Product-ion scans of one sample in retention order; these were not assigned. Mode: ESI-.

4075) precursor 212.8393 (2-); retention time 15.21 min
{"productMz": [94.9250,96.9221,92.9279], "i": [999,274,254]}

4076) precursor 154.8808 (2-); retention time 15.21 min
{"productMz": [94.9250,96.9221], "i": [999,478]}

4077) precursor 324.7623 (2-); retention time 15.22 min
{"productMz": [92.9279,150.8867,208.8454], "i": [999,200,42]}

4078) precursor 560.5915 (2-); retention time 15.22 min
{"productMz": [92.9279,94.9250,268.8009,152.8838,210.8424,150.8867,270.7979,208.8454,266.8038,212.8394,96.9221,154.8808], "i": [999,634,574,371,363,351,240,234,230,92,45,43]}

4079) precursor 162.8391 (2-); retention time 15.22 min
{"productMz": [162.8393,94.9251], "i": [999,24]}

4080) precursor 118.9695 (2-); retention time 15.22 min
{"productMz": [59.0133,118.9697,76.9585], "i": [999,157,22]}

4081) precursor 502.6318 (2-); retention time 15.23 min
{"productMz": [92.9279,94.9250,152.8838,150.8868,210.8424,268.8009,208.8454,270.7979,212.8394,154.8809,266.8041,96.9221], "i": [999,659,360,328,252,177,128,82,78,74,53,51]}

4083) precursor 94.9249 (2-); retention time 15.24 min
{"productMz": [94.9250], "i": [999]}

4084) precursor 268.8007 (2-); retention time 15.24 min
{"productMz": [92.9279,94.9250,152.8839,150.8868], "i": [999,667,77,44]}

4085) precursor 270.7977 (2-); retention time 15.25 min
{"productMz": [94.9250,92.9279,96.9221,152.8839,154.8809], "i": [999,485,177,75,37]}

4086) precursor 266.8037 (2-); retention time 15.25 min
{"productMz": [92.9279,150.8867], "i": [999,73]}

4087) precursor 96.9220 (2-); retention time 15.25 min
{"productMz": [96.9221], "i": [999]}

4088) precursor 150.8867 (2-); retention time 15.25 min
{"productMz": [92.9279], "i": [999]}

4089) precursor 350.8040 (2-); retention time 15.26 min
{"productMz": [92.9280,94.9250,152.8838,150.8868,210.8425], "i": [999,680,236,158,66]}

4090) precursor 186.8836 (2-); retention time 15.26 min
{"productMz": [142.8938,127.8701,186.8837,59.0133,127.8736], "i": [999,209,172,41,32]}

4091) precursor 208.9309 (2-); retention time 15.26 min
{"productMz": [92.9279,59.0133,164.9413,120.9513], "i": [999,197,150,24]}

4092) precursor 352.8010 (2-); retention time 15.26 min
{"productMz": [94.9250,92.9280,152.8839,96.9221,154.8809,212.8395,150.8867,210.8423], "i": [999,504,216,171,120,48,47,30]}

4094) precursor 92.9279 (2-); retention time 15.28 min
{"productMz": [92.9280], "i": [999]}

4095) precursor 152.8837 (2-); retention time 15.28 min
{"productMz": [94.9250,92.9279], "i": [999,519]}

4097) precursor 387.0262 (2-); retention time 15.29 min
{"productMz": [141.0170,59.0133], "i": [999,639]}

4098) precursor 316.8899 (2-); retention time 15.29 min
{"productMz": [94.9250,92.9279,152.8838,116.9725,118.9696], "i": [999,519,54,50,24]}

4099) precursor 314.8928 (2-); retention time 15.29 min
{"productMz": [92.9279,116.9725,150.8867], "i": [999,51,30]}

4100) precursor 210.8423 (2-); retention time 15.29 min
{"productMz": [94.9250,92.9280,59.0133,166.9383], "i": [999,939,94,79]}

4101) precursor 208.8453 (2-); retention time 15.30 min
{"productMz": [92.9280,59.0133,164.9413,127.0014,149.9176,120.9515], "i": [999,429,221,100,27,24]}

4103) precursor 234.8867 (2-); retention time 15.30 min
{"productMz": [94.9250,92.9279,59.0133,116.9725,152.8839], "i": [999,502,105,23,20]}

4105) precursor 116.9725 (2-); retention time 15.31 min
{"productMz": [59.0133,116.9726,130.8215], "i": [999,154,21]}

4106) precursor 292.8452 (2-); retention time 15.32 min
{"productMz": [94.9250,92.9279,166.9382,210.9280,91.6330,59.0132,152.8839,250.9672,176.8943,112.0071], "i": [999,961,192,139,96,84,66,24,20,20]}

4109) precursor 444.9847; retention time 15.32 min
{"productMz": [116.9725,141.0170,59.0133], "i": [999,134,63]}

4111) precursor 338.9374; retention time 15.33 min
{"productMz": [92.9279,116.9725], "i": [999,298]}

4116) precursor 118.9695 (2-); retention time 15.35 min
{"productMz": [59.0133,118.9695,93.7337,87.4268,129.5895,86.0450,85.1618], "i": [999,157,24,22,21,21,20]}

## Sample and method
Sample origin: Mus musculus
Mass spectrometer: Thermo Exactive Plus Orbitrap
Study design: Mouse bone marrow-derived macrophages were stimulated with LPS, cystine starvation, or both to study a lytic cell death driven by innate immune signaling and metabolic disruption. Polar metabolites were profiled by untargeted HILIC LC-MS in positive and negative modes.
Material: bone marrow-derived macrophages
Time: 9 h
Treatment: cystine starvation
Genotype: wild type
Method: HILIC, negative mode
Title: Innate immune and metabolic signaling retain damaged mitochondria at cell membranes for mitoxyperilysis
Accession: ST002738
